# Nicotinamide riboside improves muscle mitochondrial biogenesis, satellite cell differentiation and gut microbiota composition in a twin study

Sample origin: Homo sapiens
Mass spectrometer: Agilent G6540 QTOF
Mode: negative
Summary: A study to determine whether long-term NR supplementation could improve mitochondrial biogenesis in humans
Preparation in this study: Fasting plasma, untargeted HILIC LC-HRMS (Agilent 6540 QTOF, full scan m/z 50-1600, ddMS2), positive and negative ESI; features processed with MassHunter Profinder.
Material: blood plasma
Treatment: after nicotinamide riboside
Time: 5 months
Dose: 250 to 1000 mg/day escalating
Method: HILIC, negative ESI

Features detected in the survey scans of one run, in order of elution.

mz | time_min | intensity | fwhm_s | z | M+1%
436.996 | 5.15 | 9.4e2 | 4 | - | -
655.000 | 5.15 | 8.6e2 | 38 | - | -
474.992 | 5.16 | 1.0e3 | 25 | - | -
456.997 | 5.16 | 9.2e2 | 13 | - | -
506.996 | 5.16 | 8.7e2 | 6 | - | -
366.999 | 5.17 | 9.4e2 | 13 | - | -
460.999 | 5.17 | 8.8e2 | 14 | - | -
250.994 | 5.17 | 8.2e2 | 12 | - | -
494.994 | 5.18 | 1.1e3 | 7 | - | -
596.999 | 5.18 | 9.2e2 | 34 | - | -
442.991 | 5.18 | 8.4e2 | 9 | - | -
360.988 | 5.18 | 8.1e2 | 5 | - | -
403.000 | 5.20 | 9.5e2 | 6 | - | -
426.991 | 5.20 | 9.3e2 | 25 | - | -
405.001 | 5.20 | 8.9e2 | 17 | - | -
456.992 | 5.20 | 8.6e2 | 12 | - | -
546.996 | 5.20 | 8.4e2 | 7 | - | -
512.997 | 5.21 | 9.6e2 | 20 | - | -
452.992 | 5.21 | 9.2e2 | 6 | - | -
662.994 | 5.21 | 8.6e2 | 9 | - | -
304.987 | 5.22 | 1.1e3 | 5 | - | -
458.995 | 5.22 | 1.0e3 | 34 | - | -
625.001 | 5.22 | 8.8e2 | 16 | - | -
397.001 | 5.22 | 8.8e2 | 6 | - | -
602.992 | 5.22 | 8.7e2 | 15 | - | -
438.998 | 5.22 | 8.6e2 | 6 | - | -
406.995 | 5.23 | 1.0e3 | 31 | - | -
524.996 | 5.23 | 9.3e2 | 9 | - | -
611.001 | 5.23 | 8.7e2 | 21 | - | -
412.993 | 5.23 | 8.3e2 | 6 | - | -
621.006 | 5.23 | 8.3e2 | 9 | - | -
424.989 | 5.24 | 1.2e3 | 17 | - | -
240.990 | 5.24 | 1.1e3 | 7 | - | -
394.985 | 5.24 | 1.1e3 | 18 | - | -
322.993 | 5.24 | 1.0e3 | 6 | - | -
528.998 | 5.24 | 9.9e2 | 17 | - | -
679.002 | 5.24 | 9.8e2 | 13 | - | -
404.992 | 5.24 | 9.4e2 | 7 | - | -
280.985 | 5.24 | 9.3e2 | 10 | - | -
274.994 | 5.24 | 9.0e2 | 15 | - | -
580.998 | 5.24 | 8.7e2 | 12 | - | -
236.983 | 5.24 | 8.6e2 | 4 | - | -
254.991 | 5.24 | 8.2e2 | 19 | - | -
316.041 | 5.25 | 1.1e3 | 2 | - | -
314.989 | 5.25 | 1.0e3 | 5 | - | -
471.000 | 5.25 | 9.5e2 | 7 | - | -
328.990 | 5.25 | 9.0e2 | 4 | - | -
550.996 | 5.26 | 1.1e3 | 19 | - | -
484.993 | 5.26 | 9.9e2 | 18 | - | -
692.997 | 5.26 | 9.2e2 | 6 | - | -
634.997 | 5.26 | 8.9e2 | 13 | - | -
426.986 | 5.26 | 8.8e2 | 7 | - | -
544.994 | 5.26 | 8.5e2 | 16 | - | -
430.997 | 5.26 | 8.4e2 | 13 | - | -
598.995 | 5.26 | 8.2e2 | 19 | - | -
690.999 | 5.26 | 8.2e2 | 11 | - | -
228.991 | 5.27 | 9.7e2 | 19 | - | -
616.998 | 5.27 | 9.6e2 | 68 | - | -
285.082 | 5.27 | 9.5e2 | 15 | - | -
663.001 | 5.27 | 9.3e2 | 26 | - | -
794.955 | 5.27 | 8.9e2 | 20 | - | -
622.999 | 5.27 | 8.8e2 | 47 | - | -
286.993 | 5.27 | 8.2e2 | 9 | - | -
400.997 | 5.28 | 1.2e3 | 22 | - | -
490.994 | 5.28 | 1.1e3 | 37 | - | -
336.992 | 5.28 | 1.0e3 | 43 | - | -
468.991 | 5.28 | 9.8e2 | 6 | - | -
224.998 | 5.28 | 9.7e2 | 13 | - | -
472.998 | 5.28 | 9.0e2 | 18 | - | -
514.999 | 5.28 | 9.0e2 | 17 | - | -
530.993 | 5.28 | 8.9e2 | 6 | - | -
633.000 | 5.28 | 8.9e2 | 12 | - | -
710.999 | 5.28 | 8.7e2 | 12 | - | -
362.988 | 5.28 | 8.7e2 | 8 | - | -
676.999 | 5.28 | 8.6e2 | 22 | - | -
763.001 | 5.28 | 8.6e2 | 38 | - | -
390.998 | 5.29 | 1.3e3 | 25 | - | -
226.066 | 5.29 | 1.2e3 | 6 | - | -
476.994 | 5.29 | 1.2e3 | 17 | - | -
324.993 | 5.29 | 1.1e3 | 39 | - | -
572.998 | 5.29 | 1.1e3 | 8 | - | -
526.997 | 5.29 | 1.1e3 | 20 | - | -
386.994 | 5.29 | 1.0e3 | 26 | - | -
342.982 | 5.29 | 9.1e2 | 7 | - | -
608.996 | 5.29 | 8.7e2 | 9 | - | -
669.004 | 5.29 | 8.7e2 | 7 | - | -
565.001 | 5.29 | 8.2e2 | 16 | - | -
454.998 | 5.30 | 1.2e3 | 23 | - | -
414.998 | 5.30 | 9.6e2 | 15 | - | -
636.999 | 5.30 | 9.4e2 | 24 | - | -
558.994 | 5.30 | 9.0e2 | 23 | - | -
620.994 | 5.30 | 8.5e2 | 15 | - | -
262.994 | 5.31 | 1.0e3 | 20 | - | -
118.993 | 5.31 | 9.1e2 | 26 | - | -
320.996 | 5.31 | 8.8e2 | 19 | - | -
475.000 | 5.31 | 8.3e2 | 10 | - | -
222.984 | 5.31 | 8.2e2 | 4 | - | -
516.999 | 5.32 | 1.0e3 | 32 | - | -
582.996 | 5.32 | 1.0e3 | 9 | - | -
458.989 | 5.32 | 1.0e3 | 6 | - | -
383.001 | 5.32 | 9.4e2 | 5 | - | -
168.989 | 5.32 | 9.3e2 | 18 | - | -
212.993 | 5.32 | 8.9e2 | 2 | - | -
438.994 | 5.32 | 8.6e2 | 9 | - | -
522.998 | 5.32 | 8.4e2 | 15 | - | -
478.994 | 5.32 | 8.3e2 | 18 | - | -
684.995 | 5.32 | 8.2e2 | 26 | - | -
275.059 | 5.33 | 1.3e3 | 15 | - | -
505.004 | 5.33 | 1.3e3 | 26 | - | -
226.996 | 5.33 | 1.2e3 | 24 | - | -
304.990 | 5.33 | 1.0e3 | 12 | - | -
341.002 | 5.33 | 1.0e3 | 9 | - | -
71.014 | 5.33 | 9.8e2 | 13 | - | -
420.998 | 5.33 | 9.6e2 | 18 | - | -
502.998 | 5.33 | 9.6e2 | 20 | - | -
573.003 | 5.33 | 9.3e2 | 6 | - | -
517.003 | 5.33 | 8.8e2 | 9 | - | -
542.989 | 5.33 | 8.6e2 | 5 | - | -
256.989 | 5.33 | 8.6e2 | 7 | - | -
344.986 | 5.34 | 1.3e3 | 45 | - | -
440.997 | 5.34 | 1.2e3 | 51 | - | -
394.985 | 5.34 | 1.2e3 | 4 | - | -
500.995 | 5.34 | 1.2e3 | 33 | - | -
334.993 | 5.34 | 1.1e3 | 13 | - | -
504.996 | 5.34 | 1.1e3 | 17 | - | -
384.993 | 5.34 | 1.0e3 | 18 | - | -
466.997 | 5.34 | 9.7e2 | 30 | - | -
192.991 | 5.34 | 9.6e2 | 18 | - | -
696.999 | 5.34 | 8.6e2 | 10 | - | -
688.998 | 5.34 | 8.2e2 | 10 | - | -
258.999 | 5.35 | 1.1e3 | 25 | - | -
470.995 | 5.35 | 9.6e2 | 6 | - | -
482.998 | 5.35 | 9.5e2 | 26 | - | -
761.002 | 5.35 | 9.0e2 | 22 | - | -
585.000 | 5.35 | 8.8e2 | 31 | - | -
312.990 | 5.35 | 8.2e2 | 18 | - | -
322.997 | 5.36 | 1.1e3 | 11 | - | -
550.993 | 5.36 | 1.0e3 | 10 | - | -
541.000 | 5.36 | 9.0e2 | 6 | - | -
444.990 | 5.36 | 9.0e2 | 6 | - | -
378.998 | 5.36 | 8.9e2 | 42 | - | -
435.002 | 5.36 | 8.2e2 | 12 | - | -
230.988 | 5.37 | 1.2e3 | 36 | - | -
291.002 | 5.37 | 1.1e3 | 7 | - | -
518.994 | 5.37 | 1.1e3 | 13 | - | -
547.001 | 5.37 | 9.4e2 | 18 | - | -
562.998 | 5.37 | 9.1e2 | 15 | - | -
665.001 | 5.37 | 8.8e2 | 18 | - | -
268.985 | 5.37 | 8.7e2 | 4 | - | -
392.993 | 5.37 | 8.3e2 | 12 | - | -
627.002 | 5.37 | 8.2e2 | 25 | - | -
570.997 | 5.37 | 8.1e2 | 40 | - | -
418.992 | 5.38 | 1.1e3 | 12 | - | -
532.999 | 5.38 | 1.1e3 | 41 | - | -
488.997 | 5.38 | 9.8e2 | 34 | - | -
615.003 | 5.38 | 9.7e2 | 12 | - | -
480.994 | 5.38 | 9.0e2 | 28 | - | -
737.002 | 5.39 | 9.7e2 | 21 | - | -
508.995 | 5.39 | 9.1e2 | 11 | - | -
368.107 | 5.39 | 8.8e2 | 12 | - | -
635.001 | 5.39 | 8.5e2 | 20 | - | -
628.999 | 5.39 | 8.5e2 | 6 | - | -
592.997 | 5.39 | 8.1e2 | 31 | - | -
555.000 | 5.40 | 1.0e3 | 48 | - | -
342.987 | 5.40 | 1.0e3 | 40 | - | -
354.997 | 5.40 | 1.0e3 | 5 | - | -
130.993 | 5.41 | 1.2e3 | 21 | - | -
340.996 | 5.41 | 1.0e3 | 9 | - | -
498.999 | 5.41 | 1.0e3 | 40 | - | -
548.999 | 5.41 | 9.0e2 | 14 | - | -
280.986 | 5.41 | 8.7e2 | 6 | - | -
412.999 | 5.41 | 8.6e2 | 10 | - | -
619.004 | 5.41 | 8.6e2 | 6 | - | -
436.997 | 5.41 | 8.5e2 | 13 | - | -
366.109 | 5.42 | 1.3e3 | 10 | - | -
338.993 | 5.42 | 1.1e3 | 6 | - | -
470.997 | 5.42 | 1.0e3 | 20 | - | -
370.999 | 5.42 | 9.5e2 | 18 | - | -
240.991 | 5.42 | 8.7e2 | 4 | - | -
464.995 | 5.42 | 8.7e2 | 15 | - | -
318.983 | 5.42 | 8.6e2 | 4 | - | -
696.992 | 5.42 | 8.2e2 | 9 | - | -
94.995 | 5.43 | 1.3e3 | 19 | - | -
176.998 | 5.43 | 1.1e3 | 21 | - | -
450.995 | 5.43 | 1.1e3 | 21 | - | -
456.995 | 5.43 | 9.7e2 | 15 | - | -
430.991 | 5.43 | 9.3e2 | 13 | - | -
314.992 | 5.43 | 8.9e2 | 6 | - | -
250.993 | 5.43 | 8.5e2 | 13 | - | -
428.996 | 5.44 | 9.9e2 | 24 | - | -
61.989 | 5.44 | 9.8e2 | 11 | - | -
567.004 | 5.44 | 9.2e2 | 7 | - | -
747.001 | 5.44 | 8.7e2 | 15 | - | -
447.004 | 5.44 | 8.2e2 | 4 | - | -
540.995 | 5.45 | 9.8e2 | 29 | - | -
651.000 | 5.45 | 9.7e2 | 41 | - | -
422.998 | 5.45 | 9.6e2 | 27 | - | -
444.980 | 5.45 | 8.6e2 | 5 | - | -
492.994 | 5.45 | 8.5e2 | 9 | - | -
535.000 | 5.46 | 9.4e2 | 17 | - | -
